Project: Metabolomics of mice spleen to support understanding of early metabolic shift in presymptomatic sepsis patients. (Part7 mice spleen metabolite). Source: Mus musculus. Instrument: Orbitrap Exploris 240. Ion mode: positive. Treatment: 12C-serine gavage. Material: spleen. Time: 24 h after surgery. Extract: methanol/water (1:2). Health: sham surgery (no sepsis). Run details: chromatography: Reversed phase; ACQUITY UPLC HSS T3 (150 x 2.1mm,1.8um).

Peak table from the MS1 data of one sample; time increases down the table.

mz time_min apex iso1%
795.453 5.93 4.6e5 -
794.651 5.93 4.3e5 59
376.724 5.93 3.5e5 -
500.607 5.93 3.2e5 77
304.150 5.95 1.7e6 -
261.090 5.95 1.2e6 -
313.122 5.95 1.2e6 18
476.248 5.95 8.9e5 62
466.274 5.95 7.8e5 44
393.266 5.95 4.4e5 41
810.797 5.95 3.5e5 87
376.187 5.95 3.3e5 -
159.102 5.95 3.1e5 -
253.152 5.96 1.7e6 -
461.334 5.96 1.4e6 -
310.174 5.96 1.1e6 -
365.182 5.96 9.6e5 38
213.160 5.96 4.5e5 -
361.198 5.97 1.3e6 -
199.144 5.97 9.5e5 -
442.748 5.97 9.0e5 51
580.692 5.97 6.5e5 91
540.179 5.97 5.2e5 -
666.362 5.97 4.9e5 69
250.094 5.97 4.7e5 -
617.705 5.98 2.9e6 110
283.126 5.98 1.3e6 -
334.161 5.98 1.1e6 -
462.288 5.98 9.0e5 52
325.139 5.98 7.5e5 -
463.530 5.98 7.4e5 -
463.781 5.98 6.4e5 37
556.309 5.98 6.2e5 71
197.128 5.98 4.8e5 -
692.372 5.98 4.7e5 73
330.202 5.98 3.8e5 -
369.213 5.98 3.4e5 -
361.069 5.98 2.9e5 -
401.287 5.99 2.7e6 21
654.351 5.99 1.5e6 52
678.382 5.99 1.5e6 89
689.027 5.99 1.4e6 75
670.319 5.99 1.3e6 64
71.485 5.99 1.1e6 -
504.294 5.99 9.2e5 -
332.218 5.99 8.4e5 -
436.569 5.99 8.1e5 47
658.340 5.99 6.8e5 91
447.215 5.99 5.7e5 74
355.905 5.99 5.5e5 -
688.693 5.99 5.4e5 -
333.143 5.99 5.3e5 -
483.257 5.99 5.2e5 -
441.198 5.99 4.0e5 -
362.164 6.00 2.3e6 36
405.271 6.00 1.7e6 -
225.121 6.00 1.7e6 -
255.132 6.00 1.1e6 -
215.139 6.00 7.2e5 -
256.175 6.00 6.8e5 -
120.065 6.00 6.0e5 -
415.219 6.00 4.7e5 -
405.680 6.00 4.5e5 -
133.086 6.00 4.4e5 -
613.534 6.00 4.3e5 -
507.269 6.01 1.1e6 65
274.213 6.01 8.9e5 -
458.746 6.01 5.1e5 -
269.096 6.01 4.7e5 -
723.322 6.01 4.6e5 -
685.615 6.01 3.6e5 -
685.866 6.01 3.2e5 -
219.134 6.02 2.8e6 -
708.404 6.02 1.8e6 37
269.111 6.02 1.7e6 -
229.118 6.02 1.5e6 -
576.009 6.02 1.3e6 101
201.123 6.02 1.0e6 -
646.715 6.02 7.7e5 98
595.016 6.02 6.9e5 98
304.187 6.02 6.1e5 -
371.265 6.02 5.0e5 -
347.054 6.02 4.4e5 -
712.400 6.02 4.0e5 -
877.442 6.02 3.4e5 -
712.147 6.02 3.2e5 110
473.759 6.02 3.0e5 -
187.108 6.02 2.9e5 -
527.781 6.02 2.9e5 -
302.207 6.03 1.3e6 -
521.553 6.03 9.6e5 -
221.095 6.03 8.7e5 -
293.117 6.03 7.9e5 -
334.140 6.03 7.8e5 -
521.302 6.03 7.0e5 19
345.213 6.03 6.4e5 -
653.796 6.03 4.0e5 -
526.361 6.03 3.3e5 59
230.158 6.05 2.0e6 9
661.359 6.05 1.0e6 58
310.140 6.05 1.0e6 -
744.087 6.05 9.6e5 139
104.053 6.05 8.1e5 -
296.158 6.05 7.4e5 -
373.244 6.05 4.7e5 -
391.730 6.05 3.7e5 -
441.241 6.05 3.3e5 -
591.351 6.05 3.3e5 -
257.093 6.06 2.9e6 -
596.775 6.06 2.1e6 53
410.227 6.06 2.0e6 42
292.133 6.06 1.7e6 -
218.085 6.06 1.5e6 -
654.357 6.06 1.5e6 31
677.328 6.06 8.0e5 70
189.106 6.06 7.9e5 -
456.766 6.06 7.2e5 -
641.362 6.06 6.9e5 -
428.785 6.06 5.6e5 -
251.137 6.06 4.7e5 -
795.248 6.06 4.5e5 -
172.079 6.06 4.0e5 -
398.719 6.06 3.7e5 -
541.298 6.06 3.2e5 -
321.184 6.06 3.0e5 -
275.100 6.07 2.6e6 -
516.777 6.07 2.3e6 61
681.404 6.07 1.2e6 -
116.071 6.07 9.7e5 -
166.086 6.07 9.2e5 -
260.161 6.07 8.5e5 -
499.785 6.07 5.6e5 -
282.120 6.07 5.3e5 -
207.113 6.07 3.8e5 -
686.360 6.07 3.4e5 61
453.258 6.07 2.9e5 -
491.259 6.08 2.9e6 25
633.360 6.08 1.2e6 128
350.171 6.08 9.2e5 18
817.947 6.08 7.9e5 94
694.376 6.08 7.3e5 82
435.271 6.08 7.0e5 -
407.265 6.08 6.8e5 -
413.239 6.08 6.4e5 -
292.171 6.08 5.6e5 -
376.724 6.08 4.8e5 50
583.335 6.08 4.6e5 -
657.372 6.08 4.5e5 -
533.308 6.08 3.8e5 -
135.102 6.08 3.2e5 -
189.123 6.08 3.1e5 -
490.743 6.08 3.0e5 -
302.111 6.09 2.7e6 13
700.069 6.09 2.2e6 118
302.219 6.09 1.5e6 -
263.103 6.09 1.5e6 -
543.386 6.09 1.3e6 -
638.031 6.09 1.0e6 98
675.726 6.09 8.2e5 118
546.304 6.09 7.1e5 -
460.217 6.09 5.2e5 -
525.553 6.09 5.1e5 -
464.303 6.09 5.0e5 -
344.181 6.09 4.0e5 -
707.395 6.09 3.0e5 -
378.202 6.10 2.3e6 21
584.304 6.10 1.1e6 -
413.222 6.10 9.6e5 -
300.199 6.10 7.7e5 32
371.229 6.10 6.3e5 -
743.372 6.10 6.2e5 -
405.727 6.10 4.3e5 -
400.184 6.10 4.0e5 -
213.160 6.11 2.9e6 -
532.253 6.11 1.6e6 50
603.574 6.11 1.3e6 -
560.366 6.11 1.1e6 -
613.298 6.11 1.1e6 60
65.149 6.11 1.0e6 -
758.408 6.11 9.6e5 125
314.207 6.11 9.5e5 -
603.323 6.11 9.3e5 108
599.391 6.11 9.1e5 35
597.329 6.11 9.1e5 57
562.382 6.11 8.7e5 -
804.095 6.11 8.6e5 131
277.118 6.11 6.9e5 -
318.148 6.11 6.8e5 -
185.165 6.11 4.1e5 -
539.313 6.11 3.8e5 -
604.075 6.11 3.6e5 -
752.441 6.11 2.9e5 -
359.265 6.12 2.3e6 17
261.144 6.12 1.4e6 -
525.056 6.12 1.1e6 -
498.741 6.12 7.9e5 -
316.127 6.12 6.2e5 -
435.224 6.12 3.9e5 -
744.267 6.12 3.8e5 -
724.412 6.12 3.3e5 -
545.623 6.12 3.1e5 -
893.120 6.12 3.0e5 -
223.108 6.13 2.5e6 -
699.405 6.13 2.1e6 112
666.382 6.13 1.3e6 94
310.140 6.13 1.2e6 -
892.517 6.13 1.1e6 -
892.317 6.13 9.7e5 -
524.806 6.13 8.9e5 88
892.718 6.13 8.3e5 -
743.933 6.13 7.1e5 -
290.171 6.13 7.0e5 -
225.121 6.13 6.6e5 -
375.214 6.13 6.4e5 -
743.766 6.13 6.3e5 107
892.918 6.13 6.1e5 -
357.213 6.13 5.7e5 -
502.289 6.13 5.4e5 -
313.186 6.13 4.5e5 -
387.297 6.13 3.7e5 -
406.214 6.13 3.2e5 -
276.134 6.14 1.5e6 12
132.102 6.14 1.1e6 -
515.330 6.14 4.4e5 -
579.275 6.15 2.6e6 -
159.065 6.15 2.3e6 8
284.101 6.15 2.0e6 -
640.839 6.15 1.1e6 61
159.092 6.15 1.0e6 -
414.236 6.15 9.4e5 69
602.333 6.15 9.1e5 -
507.244 6.15 8.6e5 69
631.330 6.15 7.9e5 -
490.266 6.15 6.2e5 -
314.181 6.15 4.4e5 -
701.389 6.15 4.0e5 -
401.239 6.15 3.4e5 -
463.746 6.15 3.1e5 -
374.169 6.17 2.6e6 20
387.272 6.17 2.5e6 -
714.451 6.17 2.4e6 38
295.165 6.17 2.1e6 -
253.152 6.17 1.5e6 -
461.334 6.17 1.4e6 -
441.228 6.17 1.3e6 44
227.079 6.17 1.0e6 -
373.245 6.17 8.9e5 -
661.336 6.17 7.8e5 80
130.086 6.17 6.8e5 -
307.708 6.17 6.1e5 -
916.929 6.17 5.9e5 -
72.081 6.17 5.7e5 -
331.198 6.17 5.2e5 -
417.235 6.17 4.4e5 -
707.736 6.17 4.4e5 -
459.318 6.17 4.0e5 -
475.246 6.17 3.0e5 -
773.761 6.18 2.2e6 143
580.824 6.18 2.1e6 -
580.573 6.18 1.4e6 86
916.730 6.18 7.7e5 -
312.153 6.18 7.1e5 -
368.229 6.18 6.5e5 -
717.074 6.18 6.4e5 -
916.528 6.18 4.9e5 -
671.351 6.18 4.7e5 -
917.131 6.18 4.6e5 -
587.260 6.18 4.3e5 -
477.328 6.18 3.8e5 -
356.247 6.18 3.6e5 -
456.743 6.18 2.9e5 -
192.069 6.19 2.3e6 -
144.066 6.19 1.6e6 -
426.235 6.19 1.6e6 -
324.155 6.19 1.3e6 -
570.072 6.19 1.2e6 -
358.198 6.19 1.1e6 -
498.242 6.19 1.1e6 -
468.269 6.19 1.0e6 46
392.714 6.19 9.6e5 36
117.055 6.19 9.0e5 -
759.426 6.19 8.6e5 98
146.063 6.19 8.4e5 -
648.026 6.19 7.9e5 100
455.240 6.19 7.9e5 -
528.245 6.19 7.8e5 54
414.214 6.19 6.7e5 -
150.058 6.19 6.7e5 -
507.267 6.19 5.9e5 49
906.495 6.19 5.4e5 182
710.098 6.19 5.2e5 -
693.061 6.19 5.2e5 -
693.729 6.19 5.1e5 -
497.297 6.19 4.1e5 -
779.099 6.19 3.6e5 -
259.105 6.20 1.8e6 -
446.232 6.20 1.8e6 -
473.240 6.20 1.2e6 -
249.123 6.20 7.2e5 -
120.081 6.20 5.7e5 -
680.124 6.20 4.0e5 -
282.142 6.20 3.2e5 -
338.171 6.20 3.2e5 -
274.176 6.21 2.8e6 13
243.134 6.21 1.2e6 -
401.203 6.21 1.2e6 -
316.127 6.21 1.1e6 -
304.187 6.21 1.1e6 -
431.706 6.21 1.1e6 55
649.346 6.21 9.9e5 103
261.144 6.21 9.6e5 -
374.721 6.21 8.1e5 47
326.169 6.21 7.7e5 -
402.234 6.21 7.1e5 -
450.234 6.21 6.2e5 -
732.875 6.21 6.1e5 -
748.436 6.21 3.8e5 -
74.060 6.21 2.9e5 -
283.175 6.22 3.0e6 -
300.201 6.22 2.9e6 21
265.122 6.22 2.8e6 -
800.931 6.22 2.3e6 105
599.390 6.22 1.4e6 -
749.383 6.22 1.0e6 -
752.454 6.22 7.8e5 65
704.821 6.22 7.8e5 62
817.776 6.22 6.7e5 -
168.099 6.22 6.4e5 -
580.303 6.22 5.8e5 106
472.325 6.22 5.2e5 -
613.583 6.22 5.2e5 -
613.334 6.22 5.0e5 -
720.790 6.22 4.2e5 75
318.166 6.22 4.2e5 -
818.109 6.22 4.0e5 -
143.082 6.22 3.2e5 -
499.324 6.22 3.0e5 -
501.972 6.23 1.3e6 125
308.197 6.23 7.2e5 -
246.170 6.23 7.0e5 -
669.304 6.23 5.7e5 69
507.724 6.24 1.6e6 62
561.788 6.24 1.4e6 69
763.082 6.24 1.1e6 177
572.813 6.24 9.2e5 -
389.240 6.24 8.0e5 -
573.063 6.24 6.9e5 -
867.099 6.24 5.2e5 -
792.406 6.24 5.1e5 -
523.692 6.24 4.3e5 -
906.926 6.24 4.1e5 -
867.300 6.24 2.9e5 -
263.142 6.25 2.4e6 -
553.823 6.25 1.8e6 -
553.572 6.25 1.8e6 72
625.788 6.25 1.7e6 66
485.772 6.25 1.4e6 68
500.356 6.25 1.1e6 -
314.208 6.25 9.5e5 -
866.898 6.25 8.9e5 -
866.698 6.25 7.2e5 -
277.118 6.26 2.9e6 15
261.127 6.26 2.0e6 -
296.158 6.26 1.3e6 -
185.128 6.26 1.2e6 -
641.756 6.26 1.2e6 64
343.198 6.26 9.1e5 -
650.363 6.26 8.9e5 100
332.218 6.26 6.9e5 -
417.527 6.26 6.4e5 70
560.322 6.26 6.2e5 -
239.137 6.26 6.1e5 -
525.555 6.26 6.0e5 -
652.746 6.26 4.9e5 -
391.197 6.26 4.9e5 -
607.077 6.26 4.3e5 -
707.399 6.26 4.1e5 -
593.341 6.26 3.8e5 -
317.111 6.26 3.4e5 -
365.180 6.26 3.3e5 -
581.307 6.26 3.1e5 -
492.779 6.27 3.1e6 45
538.962 6.27 2.4e6 69
761.438 6.27 1.9e6 102
408.686 6.27 1.8e6 40
804.442 6.27 1.7e6 77
807.939 6.27 1.2e6 87
297.144 6.27 1.0e6 -
470.782 6.27 9.0e5 51
403.556 6.27 8.4e5 -
460.313 6.27 8.2e5 -
705.076 6.27 6.7e5 -
797.084 6.27 5.5e5 -
371.229 6.27 3.1e5 -
762.094 6.29 2.7e6 103
566.076 6.29 1.4e6 -
555.314 6.29 1.4e6 40
520.252 6.29 1.3e6 90
729.081 6.29 1.0e6 130
641.604 6.29 9.6e5 99
